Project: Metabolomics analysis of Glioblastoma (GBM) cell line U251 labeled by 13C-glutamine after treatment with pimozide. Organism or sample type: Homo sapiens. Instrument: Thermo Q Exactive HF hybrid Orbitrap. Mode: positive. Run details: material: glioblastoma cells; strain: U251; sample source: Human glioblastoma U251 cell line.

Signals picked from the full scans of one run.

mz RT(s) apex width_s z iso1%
306.190 997 1.5e5 4 - -
842.027 997 7.5e5 11 - -
777.180 997 4.0e5 7 - -
323.146 997 3.3e5 8 - -
777.334 997 2.7e5 6 - -
843.523 997 2.1e5 7 - -
166.159 997 1.8e5 2 - -
184.169 997 2.7e5 2 1 11
184.206 997 2.2e5 8 - -
268.131 997 1.6e5 2 - -
841.608 997 6.5e5 11 3 146
61.028 997 4.8e5 13 - -
842.111 997 5.4e5 11 - -
255.158 998 3.4e5 4 - -
514.322 998 2.1e5 2 1 26
222.146 998 1.5e5 6 - -
200.164 998 3.3e5 6 - -
113.059 998 2.9e5 6 - -
155.106 998 2.7e5 4 1 11
269.136 998 2.1e5 9 - -
841.439 998 2.2e5 2 - -
247.153 998 6.1e5 5 1 11
264.180 998 3.1e5 5 1 16
842.194 998 4.0e5 5 - -
777.025 998 3.3e5 7 - -
777.257 998 3.2e5 8 - -
841.524 999 3.7e5 10 - -
843.859 999 1.7e5 3 - -
841.859 999 1.1e6 11 - -
244.153 999 2.9e5 4 1 12
843.691 999 2.3e5 10 - -
369.187 999 1.8e5 16 1 22
776.869 999 1.6e5 2 - -
841.692 1000 9.5e5 11 - -
163.111 1000 7.2e5 3 1 11
245.126 1000 3.7e5 2 1 18
842.277 1000 2.6e5 7 - -
281.135 1000 2.4e5 3 1 15
283.151 1000 2.4e5 7 1 17
246.169 1000 1.9e5 5 - -
223.144 1000 2.3e5 3 1 14
776.947 1000 3.0e5 4 - -
777.102 1000 3.5e5 11 - -
843.775 1000 2.3e5 8 - -
777.411 1000 2.0e5 7 - -
371.046 1000 6.2e5 4 1 10
278.195 1000 1.5e5 6 - -
843.607 1000 2.5e5 4 - -
842.361 1000 1.6e5 10 - -
558.347 1001 1.7e5 2 1 30
144.138 1001 9.3e5 3 1 9
415.072 1003 2.2e5 4 - -
167.106 1004 3.0e5 4 - -
214.107 1004 3.7e5 3 - -
310.221 1005 8.0e5 5 1 16
311.182 1005 2.9e5 14 - -
293.195 1006 8.6e5 5 - -
216.195 1006 3.7e5 2 1 13
238.177 1006 1.9e5 2 - -
384.294 1006 3.9e5 7 1 22
153.127 1007 1.5e5 4 - -
192.175 1009 1.8e5 15 1 17
241.143 1010 2.6e5 6 - -
228.159 1011 9.7e5 6 1 12
211.132 1011 7.2e5 7 1 12
193.122 1011 3.4e5 5 - -
284.148 1012 2.3e5 5 1 18
431.067 1012 1.5e5 3 - -
306.190 1013 2.6e5 8 1 20
225.148 1013 2.6e5 4 1 10
209.117 1014 1.7e5 5 - -
272.149 1014 4.3e5 3 1 13
169.086 1015 4.6e5 4 1 9
249.109 1015 2.7e5 3 1 14
288.180 1015 6.1e5 7 - -
385.062 1017 2.5e5 6 1 11
213.148 1017 6.1e5 4 1 14
311.146 1017 2.8e5 16 1 15
293.172 1017 2.2e5 4 1 16
272.185 1017 2.1e5 6 - -
251.125 1018 2.0e5 3 - -
229.143 1018 1.6e5 3 - -
232.154 1018 1.5e5 6 - -
183.101 1019 7.0e5 3 1 11
263.125 1019 4.1e5 3 - -
241.177 1020 6.3e5 3 1 12
127.112 1020 4.6e5 3 - -
145.122 1020 3.2e5 3 1 9
295.151 1021 3.3e5 6 - -
179.106 1021 2.3e5 4 - -
256.154 1021 9.0e5 3 1 14
223.132 1021 4.7e5 3 1 8
239.127 1021 3.5e5 4 1 14
308.206 1021 1.7e5 6 - -
158.154 1023 3.4e5 4 1 11
144.138 1023 1.8e5 4 - -
327.177 1023 1.6e5 5 1 26
209.117 1024 3.0e5 4 1 13
316.175 1025 2.2e5 7 1 19
237.148 1025 2.6e5 6 - -
286.164 1026 2.1e5 8 - -
277.140 1027 2.1e5 3 - -
186.221 1027 1.8e5 10 - -
311.182 1028 2.7e5 4 - -
121.101 1028 2.7e5 9 - -
841.860 1028 2.2e5 1 - -
842.027 1028 1.7e5 1 - -
253.179 1028 1.5e5 7 - -
210.089 1028 1.7e5 5 - -
180.174 1028 8.9e5 2 1 13
288.154 1028 5.0e5 2 1 21
208.169 1028 4.6e5 2 1 22
163.148 1028 3.2e5 2 - -
66.325 1028 2.6e5 2 - -
227.165 1028 2.5e5 2 - -
245.175 1028 2.4e5 2 - -
209.153 1028 2.4e5 3 - -
95.085 1028 2.1e5 6 - -
356.141 1028 2.1e5 2 - -
302.243 1028 1.6e5 2 - -
531.337 1028 1.6e5 1 - -
124.112 1028 1.5e5 2 - -
156.138 1028 8.6e5 469 - -
282.146 1028 7.2e5 2 1 23
289.248 1028 4.2e5 2 1 11
74.096 1028 3.4e5 273 - -
334.185 1028 3.2e5 6 - -
181.158 1028 3.1e5 2 - -
487.373 1028 3.1e5 1 1 35
63.707 1028 2.7e5 2 - -
84.081 1028 2.5e5 100 - -
247.128 1028 2.3e5 3 - -
178.159 1028 2.0e5 8 - -
63.704 1028 1.9e5 2 - -
63.502 1028 1.7e5 2 - -
231.133 1028 2.8e5 4 - -
264.439 1028 1.9e5 2 - -
275.232 1028 6.7e5 2 - -
74.060 1028 3.7e5 109 - -
138.127 1028 1.6e5 3 - -
200.164 1029 2.4e5 3 - -
841.776 1029 2.0e5 1 - -
235.130 1030 3.2e5 7 - -
137.096 1030 3.0e5 8 - -
177.127 1030 2.6e5 7 - -
323.146 1031 2.4e5 7 - -
149.132 1031 2.1e5 7 - -
841.944 1031 1.6e5 1 - -
339.140 1031 2.2e5 7 - -
279.156 1032 3.0e5 5 1 17
257.174 1032 1.6e5 5 - -
274.201 1032 2.0e5 5 1 16
277.141 1033 3.1e5 3 - -
246.169 1034 1.8e5 6 - -
260.185 1035 4.1e5 8 1 14
271.202 1036 8.2e5 3 1 17
276.157 1036 2.0e5 2 1 17
254.174 1036 6.4e5 4 1 16
200.164 1036 4.1e5 3 1 13
294.154 1037 1.5e5 3 - -
283.152 1037 1.6e5 4 - -
214.180 1037 7.9e5 5 - -
232.190 1037 3.3e5 2 1 13
299.184 1037 2.0e5 4 - -
316.211 1037 1.6e5 9 - -
321.166 1038 2.2e5 4 - -
236.162 1038 4.2e5 5 1 15
334.185 1038 2.7e5 3 - -
339.140 1038 1.9e5 3 1 19
151.111 1039 1.5e5 4 - -
193.122 1039 1.9e5 9 - -
228.159 1039 5.6e5 3 1 13
209.153 1040 2.5e5 4 - -
261.109 1040 1.8e5 2 - -
243.159 1041 1.9e5 10 - -
265.141 1041 3.0e5 7 - -
269.174 1042 2.5e5 5 - -
290.115 1042 2.1e5 7 1 27
314.195 1042 1.6e5 8 1 19
280.175 1043 5.1e5 4 - -
101.059 1043 1.8e5 6 - -
353.193 1043 2.1e5 3 - -
442.336 1044 1.6e5 7 1 28
191.164 1045 1.0e6 4 - -
208.190 1045 1.5e5 4 - -
223.132 1045 2.9e5 4 - -
300.180 1046 6.5e5 5 - -
305.135 1046 1.9e5 4 - -
239.164 1046 4.1e5 4 1 13
158.154 1046 4.2e5 4 1 11
327.141 1047 6.4e5 6 - -
285.203 1047 3.9e5 3 - -
297.169 1047 2.1e5 4 1 15
172.169 1049 2.6e5 3 - -
241.143 1049 1.6e5 4 - -
286.164 1050 1.6e5 4 - -
219.174 1051 1.1e6 6 1 16
187.126 1051 6.4e5 3 1 14
322.185 1051 5.4e5 3 - -
341.156 1051 2.0e5 6 - -
